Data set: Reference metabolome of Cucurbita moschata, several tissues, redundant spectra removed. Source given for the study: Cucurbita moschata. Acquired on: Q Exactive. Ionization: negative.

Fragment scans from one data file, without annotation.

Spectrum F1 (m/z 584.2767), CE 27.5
<peaks>
534.2839(999)
309.2073(625)
251.1652(469)
78.9578(213)
223.1698(203)
233.1543(135)
535.2865(135)
195.1386(78)
242.0800(77)
152.9951(74)
291.1965(70)
310.2109(58)
</peaks>

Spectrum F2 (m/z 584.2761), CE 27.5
<peaks>
534.2835(999)
251.1650(345)
78.9578(333)
309.2074(299)
223.1697(167)
535.2875(120)
224.0694(91)
233.1547(80)
291.1970(66)
195.1386(58)
168.0423(51)
152.9945(45)
</peaks>

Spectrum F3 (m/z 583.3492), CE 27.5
<peaks>
59.0125(999)
123.0441(558)
509.3406(41)
</peaks>

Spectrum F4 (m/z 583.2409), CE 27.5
<peaks>
96.9589(999)
539.2494(565)
438.2258(447)
135.0443(429)
453.2494(347)
85.0282(340)
59.0125(335)
435.2383(269)
276.1729(203)
420.2151(182)
71.0125(118)
495.2605(101)
191.0191(97)
540.2526(97)
291.1972(81)
111.0078(78)
439.2296(72)
189.0909(63)
454.2558(54)
521.2379(51)
57.0333(48)
101.0235(48)
</peaks>

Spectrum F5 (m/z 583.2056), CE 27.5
<peaks>
96.9589(999)
</peaks>

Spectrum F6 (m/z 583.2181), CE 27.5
<peaks>
439.1755(999)
146.0814(659)
59.0126(145)
308.1354(118)
71.0126(117)
89.0232(114)
101.0233(96)
440.1783(83)
70.0286(75)
71.0489(55)
113.0235(46)
379.1725(43)
277.1212(42)
130.0323(41)
</peaks>

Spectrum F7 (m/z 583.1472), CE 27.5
<peaks>
405.0614(999)
583.1451(902)
420.0851(676)
421.0923(669)
85.0283(586)
377.0666(392)
271.0611(334)
191.0191(182)
406.0674(180)
86.0316(111)
57.0332(98)
121.0285(94)
147.0290(81)
255.0296(73)
192.0228(70)
283.0256(67)
422.0977(67)
111.0077(65)
93.0334(61)
193.0235(53)
129.0182(51)
551.2401(50)
</peaks>

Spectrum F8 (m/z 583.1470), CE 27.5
<peaks>
405.0612(999)
583.1454(898)
420.0849(760)
421.0921(689)
377.0664(579)
406.0667(207)
85.0282(138)
271.0606(133)
111.0076(115)
378.0706(70)
255.0295(69)
175.0022(68)
349.0715(63)
422.0945(63)
93.0332(58)
121.0284(57)
283.0244(56)
173.0081(45)
191.0187(40)
256.0358(40)
</peaks>

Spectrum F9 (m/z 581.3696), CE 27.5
<peaks>
59.0125(999)
96.9589(794)
80.9639(226)
171.1018(139)
78.9577(109)
85.0281(83)
255.2333(65)
94.9795(53)
483.2704(53)
79.9561(51)
225.0072(49)
</peaks>

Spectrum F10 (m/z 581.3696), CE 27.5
<peaks>
59.0125(999)
96.9589(794)
80.9639(226)
171.1018(139)
78.9577(109)
85.0281(83)
255.2333(65)
94.9795(53)
483.2704(53)
79.9561(51)
225.0072(49)
</peaks>

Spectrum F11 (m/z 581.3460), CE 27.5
<peaks>
249.1495(999)
233.1156(976)
197.1176(744)
309.2072(724)
581.3516(196)
291.1967(187)
111.0807(169)
231.1383(167)
69.0333(144)
59.0124(119)
271.1314(119)
331.1881(112)
293.2128(106)
215.1047(105)
221.1540(90)
483.2610(72)
78.9577(71)
219.1001(70)
96.9592(68)
313.1780(68)
152.9951(66)
147.1166(60)
</peaks>

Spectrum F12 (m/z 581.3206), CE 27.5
<peaks>
61.9870(999)
507.3181(129)
280.2363(119)
281.2394(89)
279.2331(72)
78.9578(66)
282.2420(58)
59.0126(50)
</peaks>

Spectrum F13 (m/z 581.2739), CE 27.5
<peaks>
309.2071(999)
251.1650(769)
78.9577(703)
59.0125(681)
253.0920(630)
152.9951(420)
581.2784(345)
121.0282(341)
71.0125(318)
93.0335(275)
85.0285(253)
135.0443(197)
147.0447(187)
532.2702(184)
447.1982(178)
545.2956(173)
96.9588(167)
61.9870(151)
96.9684(147)
291.1971(135)
551.1985(133)
72.9919(130)
</peaks>

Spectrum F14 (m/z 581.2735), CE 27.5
<peaks>
85.0282(999)
191.0189(407)
309.2082(223)
581.2721(152)
57.0332(144)
147.0289(128)
253.0925(125)
111.0078(121)
59.0124(87)
129.0184(63)
211.1323(57)
72.9919(55)
209.0282(54)
55.0177(50)
113.8894(46)
145.0009(46)
485.5038(43)
260.1314(41)
</peaks>

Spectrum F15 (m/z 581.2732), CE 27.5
<peaks>
85.0282(999)
111.0076(812)
191.0190(397)
173.0083(354)
147.0288(151)
59.0125(148)
57.0332(140)
209.0293(138)
129.0183(130)
154.9977(104)
309.2068(101)
71.0125(99)
370.0543(87)
253.0932(81)
189.0550(60)
581.2769(58)
83.0127(54)
72.9918(52)
101.0234(49)
251.1647(42)
</peaks>

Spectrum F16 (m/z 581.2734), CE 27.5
<peaks>
85.0281(999)
309.2075(349)
191.0189(323)
59.0125(277)
197.1175(251)
253.0931(247)
581.2740(204)
147.0292(172)
111.0073(171)
386.0238(116)
78.9581(102)
</peaks>

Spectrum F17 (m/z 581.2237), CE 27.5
<peaks>
85.0282(999)
59.0125(613)
537.2338(568)
191.0189(445)
451.2335(422)
433.2230(320)
71.0126(246)
135.0441(246)
189.0913(246)
209.0298(242)
111.0076(214)
493.2443(163)
147.0289(155)
101.0231(150)
274.1579(147)
57.0332(144)
436.2095(123)
173.0083(106)
129.0182(104)
73.0282(100)
89.0231(100)
538.2367(98)
</peaks>

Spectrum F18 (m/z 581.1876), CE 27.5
<peaks>
85.0282(999)
191.0191(470)
111.0077(312)
209.0298(231)
370.0539(205)
57.0332(153)
147.0290(149)
189.0551(131)
173.0085(129)
129.0184(116)
178.0263(81)
59.0126(66)
72.9918(61)
326.0646(60)
71.0126(53)
137.0237(52)
134.0363(48)
135.0442(43)
</peaks>

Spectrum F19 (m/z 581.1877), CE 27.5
<peaks>
85.0282(999)
191.0190(517)
111.0076(288)
370.0536(243)
209.0297(203)
147.0289(158)
57.0332(154)
173.0083(139)
189.0550(124)
129.0182(106)
178.0264(78)
326.0643(67)
72.9918(64)
59.0124(63)
137.0235(54)
71.0124(47)
134.0363(46)
135.0441(40)
</peaks>

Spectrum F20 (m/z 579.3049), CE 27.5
<peaks>
61.9870(999)
278.2206(103)
277.2171(65)
279.2235(64)
505.3031(42)
</peaks>

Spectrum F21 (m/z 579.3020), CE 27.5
<peaks>
579.3019(999)
59.0125(845)
71.0125(688)
89.0231(480)
101.0232(386)
417.2493(334)
85.0282(240)
113.0233(237)
119.0339(211)
161.0446(131)
73.0282(96)
179.0551(91)
83.0125(64)
95.0126(61)
55.0176(45)
99.0075(43)
72.9918(41)
57.0332(39)
143.0338(38)
58.0046(35)
</peaks>

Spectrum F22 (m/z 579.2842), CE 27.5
<peaks>
579.2844(999)
281.2485(931)
80.9639(713)
506.3251(259)
94.9796(167)
59.0125(158)
225.0070(137)
79.9561(119)
164.9855(114)
71.0125(82)
61.9871(75)
78.9578(75)
78.9846(69)
148.9906(61)
152.9850(50)
134.9749(44)
</peaks>

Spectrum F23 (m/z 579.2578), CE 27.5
<peaks>
579.2510(999)
307.1915(640)
78.9577(537)
59.0124(468)
85.0282(436)
289.1828(427)
111.0077(380)
79.9562(307)
93.0334(236)
397.0616(214)
61.9455(175)
232.8674(175)
96.9590(162)
</peaks>

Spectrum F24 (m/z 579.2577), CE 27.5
<peaks>
78.9576(999)
85.0280(766)
579.2531(663)
289.1815(449)
59.0125(437)
111.0076(430)
71.0125(408)
307.1917(408)
173.0082(322)
174.0155(267)
152.9945(264)
253.0942(224)
291.1090(189)
469.1621(184)
79.9563(181)
355.6706(173)
</peaks>

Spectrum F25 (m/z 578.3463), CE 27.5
<peaks>
279.2329(999)
504.3097(580)
80.9639(267)
59.0125(246)
78.9577(239)
224.0691(92)
280.2366(91)
505.3136(86)
96.9589(80)
225.0070(72)
94.9796(55)
164.9855(40)
</peaks>

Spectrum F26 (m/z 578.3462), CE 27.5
<peaks>
279.2328(999)
504.3097(257)
59.0125(160)
280.2364(103)
80.9639(94)
78.9578(81)
505.3126(41)
</peaks>

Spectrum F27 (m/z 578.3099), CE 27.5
<peaks>
199.1334(999)
578.3102(279)
396.1792(215)
181.1227(199)
78.9578(152)
363.2538(72)
153.1278(55)
214.0483(49)
381.2639(49)
165.1273(46)
200.1372(44)
</peaks>

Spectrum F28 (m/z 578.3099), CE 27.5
<peaks>
199.1334(999)
578.3102(279)
396.1792(215)
181.1227(199)
78.9578(152)
363.2538(72)
153.1278(55)
214.0483(49)
381.2639(49)
165.1273(46)
200.1372(44)
</peaks>

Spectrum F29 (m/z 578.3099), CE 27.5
<peaks>
199.1334(999)
396.1790(462)
578.3101(446)
78.9577(342)
181.1227(161)
196.0370(132)
140.0109(117)
152.9950(116)
153.1272(70)
165.1278(68)
215.1282(53)
200.1369(42)
363.2538(42)
</peaks>

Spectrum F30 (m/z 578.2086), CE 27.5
<peaks>
282.0982(999)
176.0557(462)
74.0234(294)
96.0442(124)
116.0342(93)
283.1021(62)
</peaks>

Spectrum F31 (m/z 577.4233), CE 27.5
<peaks>
277.2173(999)
577.4294(295)
225.1123(80)
278.2212(72)
</peaks>

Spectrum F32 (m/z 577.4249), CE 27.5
<peaks>
277.2172(999)
577.4289(330)
278.2211(118)
225.1125(69)
199.1327(62)
78.9579(48)
59.0127(46)
255.2330(43)
233.2285(42)
471.1781(40)
</peaks>

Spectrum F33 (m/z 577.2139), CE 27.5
<peaks>
309.1192(999)
59.0125(369)
71.0126(347)
89.0232(327)
101.0232(148)
119.0339(130)
113.0235(114)
310.1229(70)
123.0441(67)
147.0655(63)
72.9918(40)
</peaks>

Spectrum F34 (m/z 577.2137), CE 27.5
<peaks>
133.0496(999)
75.0074(279)
72.9918(81)
96.9590(45)
</peaks>

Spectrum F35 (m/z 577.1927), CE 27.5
<peaks>
75.0074(999)
147.0653(509)
505.1353(240)
137.0234(191)
72.9918(106)
93.0333(106)
447.1293(92)
281.0665(86)
323.0773(80)
59.0125(75)
123.0441(62)
445.1140(61)
</peaks>

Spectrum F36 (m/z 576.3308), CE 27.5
<peaks>
277.2172(999)
502.2946(244)
80.9639(218)
59.0125(202)
78.9578(94)
278.2208(92)
94.9796(50)
</peaks>

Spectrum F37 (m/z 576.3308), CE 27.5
<peaks>
277.2172(999)
502.2942(645)
80.9639(611)
59.0125(267)
78.9578(203)
225.0069(166)
94.9797(151)
164.9855(106)
224.0689(95)
503.2995(90)
79.9561(77)
152.9851(74)
278.2197(71)
71.0126(67)
134.9750(61)
148.9904(59)
78.9846(51)
122.9748(47)
</peaks>

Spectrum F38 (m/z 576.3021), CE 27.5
<peaks>
61.9870(999)
278.2206(67)
279.2239(47)
277.2165(42)
</peaks>

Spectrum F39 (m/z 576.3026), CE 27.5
<peaks>
61.9870(999)
278.2209(93)
279.2234(56)
277.2173(49)
</peaks>

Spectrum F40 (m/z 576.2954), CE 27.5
<peaks>
277.2173(999)
152.9949(309)
576.2947(252)
78.9578(218)
474.2645(115)
278.2209(82)
196.0374(69)
268.0599(69)
</peaks>

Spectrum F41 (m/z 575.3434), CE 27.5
<peaks>
59.0125(999)
96.9589(300)
116.9275(165)
71.0125(134)
233.1148(132)
471.3311(106)
211.1335(91)
85.0282(88)
101.0232(75)
489.3414(74)
309.1029(61)
88.9870(59)
575.3480(59)
185.1179(56)
61.9871(54)
89.0231(52)
113.0232(44)
115.9196(43)
57.0332(42)
209.1165(40)
</peaks>

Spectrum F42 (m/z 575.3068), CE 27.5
<peaks>
515.2865(999)
71.0126(683)
59.0125(661)
89.0232(379)
101.0233(351)
85.0283(239)
131.0338(215)
161.0444(208)
149.0449(188)
383.2427(185)
78.9578(171)
113.0235(162)
516.2878(121)
73.0282(114)
293.2119(110)
152.9953(89)
61.9870(61)
99.0077(55)
57.0332(49)
83.0124(45)
87.0074(45)
493.2699(45)
</peaks>

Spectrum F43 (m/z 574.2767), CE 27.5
<peaks>
295.2279(999)
492.2733(634)
78.9578(304)
195.1385(212)
277.2172(163)
296.2313(77)
493.2769(69)
152.9952(65)
196.0370(56)
514.2401(46)
214.0486(45)
</peaks>

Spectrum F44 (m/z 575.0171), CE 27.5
<peaks>
495.0602(999)
314.9967(956)
496.0630(107)
313.9886(88)
59.0125(80)
316.0004(75)
575.0162(75)
333.0078(69)
151.0025(68)
71.0126(53)
89.0230(53)
96.9590(40)
</peaks>

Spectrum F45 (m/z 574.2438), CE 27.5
<peaks>
306.0767(999)
143.0452(443)
128.0343(312)
272.0888(172)
74.0235(135)
160.0067(115)
254.0784(113)
99.0551(110)
179.0457(101)
210.0873(77)
288.0664(77)
58.0285(63)
307.0798(62)
86.0234(49)
78.9578(44)
</peaks>

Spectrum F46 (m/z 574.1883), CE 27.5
<peaks>
78.9577(999)
152.9950(616)
196.8942(406)
179.8914(231)
574.1876(186)
99.9246(153)
141.9593(144)
277.2172(141)
115.9196(139)
538.1657(100)
180.8996(91)
114.9482(84)
116.9274(76)
235.9175(68)
556.1769(66)
96.9683(61)
514.1428(59)
96.9587(52)
205.9312(50)
497.1419(45)
98.9546(42)
431.2182(42)
</peaks>

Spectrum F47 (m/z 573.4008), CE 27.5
<peaks>
59.0125(999)
255.2332(688)
573.4010(519)
201.1127(190)
225.1127(177)
199.1337(150)
555.3920(98)
393.7377(62)
203.1788(60)
306.8262(60)
110.9707(54)
328.1432(53)
59.9472(49)
</peaks>

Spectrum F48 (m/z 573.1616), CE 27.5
<peaks>
209.0297(999)
85.0282(710)
191.0190(292)
71.0125(107)
57.0332(80)
129.0183(74)
59.0124(71)
147.0290(61)
111.0076(58)
133.0133(48)
89.0232(42)
</peaks>

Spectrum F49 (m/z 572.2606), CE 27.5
<peaks>
490.2575(999)
293.2124(605)
78.9578(512)
196.0376(200)
195.1384(136)
491.2596(107)
140.0107(93)
152.9952(69)
223.1337(69)
294.2147(68)
275.2017(64)
59.0125(45)
475.1535(44)
214.0478(40)
</peaks>

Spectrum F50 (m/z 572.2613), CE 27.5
<peaks>
490.2576(999)
78.9578(481)
293.2122(362)
196.0375(214)
193.1227(184)
275.2015(150)
140.0107(127)
491.2588(117)
59.0125(97)
231.2108(61)
214.0479(59)
152.9948(51)
512.2257(45)
113.0963(40)
</peaks>

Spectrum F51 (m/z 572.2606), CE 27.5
<peaks>
490.2575(999)
293.2124(605)
78.9578(512)
196.0376(200)
195.1384(136)
491.2596(107)
140.0107(93)
152.9952(69)
223.1337(69)
294.2147(68)
275.2017(64)
59.0125(45)
475.1535(44)
214.0478(40)
</peaks>

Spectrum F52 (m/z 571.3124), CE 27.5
<peaks>
59.0125(999)
85.0280(238)
275.1268(237)
71.0126(141)
209.1175(125)
171.1015(112)
467.3009(110)
96.9588(102)
78.9578(94)
61.9870(76)
293.2111(75)
101.0232(67)
152.9948(67)
162.9528(66)
113.0231(63)
490.2544(53)
73.0281(50)
75.0074(47)
</peaks>

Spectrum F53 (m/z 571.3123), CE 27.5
<peaks>
59.0125(999)
467.3027(157)
71.0126(141)
85.0282(140)
485.3105(79)
61.9870(63)
161.0446(58)
113.0232(56)
171.1014(50)
101.0235(44)
</peaks>

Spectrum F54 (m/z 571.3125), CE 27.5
<peaks>
59.0126(999)
85.0281(278)
71.0125(268)
209.1181(241)
101.0234(193)
437.2538(138)
89.0232(131)
171.1012(130)
78.9578(114)
113.0233(113)
403.2387(112)
61.9871(111)
116.9275(104)
96.9589(103)
73.0282(91)
465.2855(90)
297.1982(81)
161.0444(72)
83.0126(68)
252.2038(67)
197.1178(65)
295.1912(64)
</peaks>

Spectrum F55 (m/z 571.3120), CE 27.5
<peaks>
59.0126(999)
125.0960(567)
187.0971(460)
171.1016(342)
85.0281(319)
209.1176(295)
327.2162(211)
71.0124(187)
97.0646(160)
78.9579(129)
101.0231(113)
485.3084(106)
261.1343(100)
229.1432(91)
152.9940(88)
80.9637(84)
211.1344(83)
57.0331(82)
476.5040(82)
192.9685(79)
123.0143(76)
</peaks>

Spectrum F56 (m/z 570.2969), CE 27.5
<peaks>
520.3041(999)
295.2278(802)
78.9578(312)
277.2173(221)
195.1385(190)
293.2122(162)
521.3068(120)
224.0684(103)
518.2891(66)
171.1013(60)
296.2313(56)
242.0797(48)
168.0419(45)
59.0125(44)
277.1230(43)
113.0960(42)
152.9947(40)
</peaks>

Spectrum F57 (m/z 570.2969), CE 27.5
<peaks>
295.2278(999)
520.3044(676)
195.1384(220)
277.2172(195)
78.9578(122)
521.3073(90)
296.2316(84)
242.0800(41)
</peaks>

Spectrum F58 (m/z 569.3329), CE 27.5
<peaks>
59.0125(999)
</peaks>

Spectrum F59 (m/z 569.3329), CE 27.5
<peaks>
59.0125(999)
</peaks>

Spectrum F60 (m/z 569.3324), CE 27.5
<peaks>
59.0125(999)
</peaks>

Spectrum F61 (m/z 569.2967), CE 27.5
<peaks>
59.0125(999)
71.0125(189)
85.0281(165)
89.0233(83)
113.0235(83)
101.0234(80)
171.1017(61)
73.0282(52)
61.9871(49)
96.9589(41)
</peaks>

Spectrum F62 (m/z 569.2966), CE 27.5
<peaks>
59.0125(999)
71.0126(236)
113.0232(225)
101.0233(144)
85.0282(137)
465.2840(136)
89.0231(131)
171.1017(113)
483.2952(107)
295.1913(69)
152.9948(60)
126.9946(54)
401.2337(54)
119.0334(52)
78.9577(47)
73.0280(45)
96.9593(45)
90.9707(44)
57.0334(40)
</peaks>

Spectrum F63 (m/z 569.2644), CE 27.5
<peaks>
116.9275(999)
116.0343(74)
74.0234(73)
99.9246(69)
117.0183(68)
78.9578(64)
152.9951(41)
</peaks>
